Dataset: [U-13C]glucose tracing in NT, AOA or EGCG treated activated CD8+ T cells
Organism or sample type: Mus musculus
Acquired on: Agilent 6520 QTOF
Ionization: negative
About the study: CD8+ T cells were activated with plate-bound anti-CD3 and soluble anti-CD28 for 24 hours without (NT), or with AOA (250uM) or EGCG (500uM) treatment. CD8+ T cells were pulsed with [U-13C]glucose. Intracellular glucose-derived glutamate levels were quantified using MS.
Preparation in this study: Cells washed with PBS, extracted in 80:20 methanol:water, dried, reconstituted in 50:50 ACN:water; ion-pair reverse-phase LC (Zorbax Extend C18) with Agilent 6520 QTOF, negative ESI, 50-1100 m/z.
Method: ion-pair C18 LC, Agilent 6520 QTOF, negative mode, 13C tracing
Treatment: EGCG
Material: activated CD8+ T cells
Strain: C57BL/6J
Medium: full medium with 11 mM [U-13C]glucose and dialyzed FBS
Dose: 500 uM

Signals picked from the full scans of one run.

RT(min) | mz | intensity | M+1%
2.29 | 390.998 | 1.5e3 | -
2.29 | 349.002 | 1.3e3 | -
2.29 | 287.005 | 1.3e3 | -
2.29 | 321.007 | 1.2e3 | -
2.29 | 421.010 | 1.1e3 | -
2.30 | 276.996 | 1.8e3 | -
2.30 | 264.998 | 1.4e3 | -
2.30 | 317.005 | 1.2e3 | -
2.30 | 471.004 | 1.1e3 | -
2.30 | 363.004 | 1.2e3 | -
2.30 | 298.999 | 1.1e3 | -
2.30 | 313.002 | 1.5e3 | -
2.30 | 197.963 | 1.2e3 | -
2.30 | 413.002 | 1.1e3 | -
2.31 | 403.008 | 1.3e3 | -
2.31 | 431.005 | 1.3e3 | -
2.31 | 333.009 | 1.2e3 | -
2.31 | 371.008 | 1.2e3 | -
2.31 | 130.992 | 1.2e3 | -
2.31 | 385.004 | 1.1e3 | -
2.31 | 455.008 | 1.5e3 | -
2.31 | 399.009 | 1.2e3 | -
2.31 | 473.003 | 1.2e3 | -
2.31 | 367.005 | 1.2e3 | -
2.32 | 281.000 | 1.3e3 | -
2.32 | 389.007 | 1.3e3 | -
2.32 | 268.999 | 1.6e3 | -
2.32 | 379.001 | 1.4e3 | -
2.32 | 191.008 | 1.3e3 | -
2.32 | 369.001 | 1.2e3 | -
2.33 | 433.009 | 1.3e3 | -
2.33 | 226.992 | 3.3e3 | -
2.33 | 325.001 | 1.8e3 | -
2.33 | 341.004 | 1.7e3 | -
2.33 | 246.997 | 1.6e3 | -
2.33 | 230.996 | 1.4e3 | -
2.33 | 469.012 | 1.2e3 | -
2.33 | 197.806 | 1.1e3 | -
2.33 | 371.003 | 1.3e3 | -
2.33 | 262.997 | 1.2e3 | -
2.35 | 132.029 | 1.8e3 | -
2.35 | 174.011 | 1.6e3 | -
2.35 | 329.000 | 1.3e3 | -
2.35 | 130.022 | 3.5e3 | -
2.35 | 178.025 | 2.9e3 | -
2.35 | 351.003 | 1.6e3 | -
2.35 | 131.027 | 1.6e3 | -
2.35 | 378.995 | 1.4e3 | -
2.35 | 176.019 | 2.8e3 | -
2.35 | 250.998 | 1.4e3 | -
2.35 | 223.009 | 1.4e3 | -
2.35 | 133.037 | 1.3e3 | -
2.35 | 310.999 | 1.3e3 | -
2.35 | 407.007 | 1.1e3 | -
2.36 | 373.004 | 2.0e3 | -
2.36 | 301.002 | 1.7e3 | -
2.36 | 389.002 | 1.4e3 | -
2.36 | 328.995 | 1.4e3 | -
2.36 | 305.009 | 1.7e3 | -
2.36 | 411.009 | 1.2e3 | -
2.37 | 299.001 | 1.4e3 | -
2.37 | 268.994 | 1.5e3 | -
2.37 | 377.001 | 1.1e3 | -
2.37 | 391.001 | 1.8e3 | -
2.37 | 127.002 | 1.4e3 | -
2.37 | 230.998 | 1.4e3 | -
2.37 | 255.008 | 1.1e3 | -
2.38 | 283.003 | 1.6e3 | -
2.38 | 317.006 | 1.3e3 | -
2.38 | 415.006 | 1.3e3 | -
2.38 | 413.009 | 1.1e3 | -
2.38 | 159.010 | 1.1e3 | -
2.38 | 289.005 | 1.7e3 | -
2.38 | 191.006 | 1.7e3 | -
2.38 | 262.998 | 1.6e3 | -
2.38 | 319.001 | 1.5e3 | -
2.38 | 335.004 | 1.4e3 | -
2.38 | 234.998 | 1.2e3 | -
2.38 | 266.999 | 1.2e3 | -
2.38 | 104.034 | 1.1e3 | -
2.39 | 358.999 | 1.8e3 | -
2.39 | 337.005 | 1.7e3 | -
2.39 | 218.994 | 1.6e3 | -
2.39 | 247.001 | 1.6e3 | -
2.39 | 251.001 | 1.5e3 | -
2.39 | 103.031 | 1.4e3 | -
2.39 | 401.007 | 1.4e3 | -
2.39 | 347.003 | 1.2e3 | -
2.39 | 355.009 | 1.9e3 | -
2.39 | 307.000 | 1.8e3 | -
2.39 | 294.999 | 1.5e3 | -
2.39 | 330.995 | 1.5e3 | -
2.39 | 315.007 | 1.4e3 | -
2.39 | 241.006 | 2.7e3 | -
2.39 | 273.014 | 1.8e3 | -
2.39 | 381.002 | 1.3e3 | -
2.39 | 449.007 | 1.3e3 | -
2.40 | 276.998 | 2.0e3 | -
2.40 | 269.000 | 1.6e3 | -
2.40 | 405.007 | 1.6e3 | -
